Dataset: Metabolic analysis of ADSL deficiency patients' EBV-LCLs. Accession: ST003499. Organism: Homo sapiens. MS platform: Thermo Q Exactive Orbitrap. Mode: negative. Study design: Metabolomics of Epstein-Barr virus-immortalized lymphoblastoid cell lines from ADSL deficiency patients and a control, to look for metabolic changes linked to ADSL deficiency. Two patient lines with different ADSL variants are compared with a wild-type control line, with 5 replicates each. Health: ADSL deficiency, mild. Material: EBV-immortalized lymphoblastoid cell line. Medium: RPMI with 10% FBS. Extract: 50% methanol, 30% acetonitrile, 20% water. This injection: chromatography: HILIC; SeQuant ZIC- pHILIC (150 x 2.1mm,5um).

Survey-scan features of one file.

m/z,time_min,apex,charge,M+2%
200.069,11.11,1.5e5,-,-
359.061,11.11,1.4e5,-,-
174.033,11.11,1.2e5,-,-
382.551,11.11,1.1e5,-,-
245.103,11.11,8.5e4,-,-
72.009,11.11,6.9e4,-,-
108.022,11.11,5.8e4,-,-
139.040,11.11,5.6e4,-,-
132.046,11.13,3.2e5,-,-
132.016,11.13,2.8e5,-,-
226.049,11.13,2.4e5,-,-
240.144,11.13,1.2e5,-,-
132.044,11.13,1.1e5,-,-
322.037,11.13,1.1e5,-,-
365.125,11.13,9.3e4,-,-
119.035,11.13,8.8e4,-,-
152.927,11.13,7.3e4,-,-
98.974,11.13,7.2e4,-,-
219.209,11.13,6.2e4,-,-
214.071,11.13,5.8e4,-,-
72.993,11.13,5.3e4,-,-
233.067,11.13,5.3e4,-,-
168.043,11.15,5.2e5,-,-
85.030,11.15,3.7e5,-,-
280.036,11.15,3.4e5,-,-
180.952,11.15,2.9e5,-,-
225.065,11.15,2.5e5,-,-
132.015,11.15,2.3e5,-,-
427.125,11.15,1.9e5,-,-
449.108,11.15,1.6e5,-,-
243.099,11.15,1.3e5,-,-
138.980,11.15,1.2e5,-,-
328.042,11.15,1.0e5,-,-
242.080,11.15,9.6e4,-,-
96.966,11.15,5.7e4,-,-
280.983,11.15,5.4e4,-,-
125.900,11.17,2.8e5,-,-
118.952,11.17,2.0e5,-,-
266.041,11.17,1.9e5,-,-
350.024,11.17,9.6e4,-,-
219.167,11.17,9.3e4,-,-
471.090,11.17,9.1e4,-,-
489.143,11.17,6.8e4,-,-
269.103,11.17,5.6e4,-,-
94.971,11.17,5.4e4,-,-
130.059,11.17,5.0e4,-,-
349.121,11.17,4.8e4,-,-
105.019,11.17,4.6e4,-,-
131.035,11.19,2.3e5,-,-
136.962,11.19,1.3e5,-,-
174.947,11.19,1.2e5,-,-
219.141,11.19,5.5e4,-,-
125.061,11.19,4.7e4,-,-
297.244,11.19,4.4e4,-,-
118.051,11.22,2.4e5,-,-
244.034,11.22,9.6e4,-,-
219.184,11.22,8.3e4,-,-
220.083,11.22,8.0e4,-,-
114.935,11.22,6.2e4,-,-
149.046,11.22,5.3e4,-,-
281.140,11.22,5.2e4,-,-
343.092,11.22,5.1e4,-,-
173.009,11.22,4.8e4,-,-
174.077,11.22,4.7e4,-,-
131.046,11.24,3.5e5,-,-
104.035,11.24,2.0e5,-,-
154.062,11.24,1.9e5,-,-
304.061,11.24,1.2e5,-,-
306.034,11.24,8.3e4,-,-
382.101,11.24,7.5e4,-,-
184.038,11.24,7.1e4,-,-
230.018,11.24,5.1e4,-,-
387.971,11.24,4.6e4,-,-
209.067,11.26,6.8e4,-,-
181.072,11.26,6.2e4,-,-
209.082,11.26,5.0e4,-,-
206.067,11.26,4.4e4,-,-
190.018,11.28,5.3e5,-,-
219.187,11.28,1.2e5,-,-
96.985,11.28,1.2e5,-,-
372.006,11.28,7.3e4,-,-
343.064,11.28,7.3e4,-,-
262.145,11.28,7.2e4,-,-
175.025,11.28,7.0e4,-,-
393.988,11.28,6.8e4,-,-
211.061,11.28,4.5e4,-,-
149.024,11.28,4.4e4,-,-
94.993,11.30,1.1e5,-,-
411.091,11.30,5.7e4,-,-
381.204,11.30,4.8e4,-,-
146.028,11.30,4.4e4,-,-
404.105,11.32,3.7e5,1,-
363.091,11.32,1.0e5,-,-
377.086,11.32,6.2e4,-,-
267.160,11.32,4.9e4,-,-
99.082,11.32,4.8e4,-,-
114.937,11.32,4.6e4,-,-
112.999,11.32,4.5e4,-,-
300.049,11.34,4.5e5,-,-
334.126,11.34,4.0e5,1,-
236.078,11.34,1.0e5,-,-
423.034,11.34,4.6e4,-,-
239.093,11.34,4.4e4,-,-
319.126,11.36,4.7e5,1,-
187.997,11.36,5.7e4,-,-
116.929,11.38,5.9e5,-,-
173.957,11.38,5.3e5,-,-
94.030,11.38,1.1e5,-,-
83.036,11.38,9.2e4,-,-
126.056,11.38,6.0e4,-,-
160.949,11.38,5.2e4,-,-
254.948,11.38,5.2e4,-,-
283.079,11.38,4.9e4,-,-
136.040,11.38,4.8e4,-,-
125.900,11.40,2.2e5,-,-
229.083,11.40,1.0e5,-,-
234.922,11.40,6.8e4,-,-
219.088,11.40,6.2e4,-,-
174.955,11.42,3.4e5,-,-
171.006,11.42,2.3e5,-,-
334.897,11.42,1.5e5,-,-
199.098,11.42,7.8e4,-,-
244.906,11.42,5.6e4,-,-
134.973,11.42,4.9e4,-,-
142.917,11.45,1.5e5,-,-
174.962,11.45,8.8e4,-,-
155.947,11.45,7.0e4,-,-
272.922,11.45,5.3e4,-,-
283.155,11.45,5.1e4,-,-
251.148,11.45,5.1e4,-,-
350.041,11.45,4.8e4,-,-
371.066,11.45,4.7e4,-,-
157.014,11.45,4.7e4,-,-
235.954,11.47,2.6e5,-,-
274.105,11.47,2.4e5,-,-
164.035,11.47,2.3e5,-,-
146.966,11.47,1.4e5,-,-
254.882,11.47,1.3e5,-,-
313.932,11.47,1.2e5,-,-
233.924,11.47,9.8e4,-,-
268.925,11.47,7.5e4,-,-
94.983,11.47,7.4e4,-,-
224.763,11.47,6.9e4,-,-
310.902,11.47,6.6e4,-,-
85.013,11.47,5.1e4,-,-
273.883,11.47,4.5e4,-,-
129.019,11.49,5.5e5,-,-
76.970,11.49,3.8e5,-,-
272.884,11.49,1.7e5,-,-
140.919,11.49,1.5e5,-,-
253.050,11.49,1.5e5,-,-
178.815,11.49,1.4e5,-,-
252.884,11.49,1.3e5,-,-
262.908,11.49,1.3e5,-,-
328.880,11.49,1.0e5,-,-
400.868,11.49,9.0e4,-,-
180.813,11.49,7.1e4,-,-
208.935,11.49,6.9e4,-,-
315.058,11.49,5.9e4,-,-
312.012,11.49,5.7e4,-,-
271.119,11.49,4.9e4,-,-
123.045,11.49,4.8e4,-,-
266.741,11.49,4.6e4,-,-
96.978,11.51,4.6e5,-,-
193.035,11.51,2.7e5,-,-
99.009,11.51,2.3e5,-,-
188.939,11.51,2.0e5,-,-
125.900,11.51,2.0e5,-,-
166.957,11.51,1.7e5,-,-
222.765,11.51,8.7e4,-,-
158.944,11.51,6.2e4,-,-
394.851,11.51,5.7e4,-,-
134.865,11.51,4.4e4,-,-
73.030,11.53,5.8e5,-,-
103.004,11.53,2.2e5,-,-
294.904,11.53,1.7e5,-,-
94.993,11.53,1.3e5,-,-
487.101,11.53,1.2e5,-,-
140.978,11.53,1.1e5,-,-
176.817,11.53,9.9e4,-,-
94.971,11.53,5.8e4,-,-
105.936,11.55,5.8e5,-,-
203.067,11.55,7.9e4,-,-
94.978,11.55,7.5e4,-,-
183.077,11.55,6.1e4,-,-
253.145,11.55,5.6e4,-,-
224.916,11.55,5.5e4,-,-
233.078,11.55,5.4e4,-,-
239.017,11.55,4.4e4,-,-
268.740,11.55,4.4e4,-,-
113.061,11.57,1.3e5,-,-
258.038,11.57,8.7e4,-,-
120.046,11.57,8.0e4,-,-
190.072,11.57,5.3e4,-,-
558.065,11.59,1.7e5,-,-
259.023,11.59,7.8e4,-,-
207.051,11.59,7.4e4,-,-
181.087,11.59,4.6e4,-,-
233.067,11.59,4.6e4,-,-
401.016,11.59,4.5e4,-,-
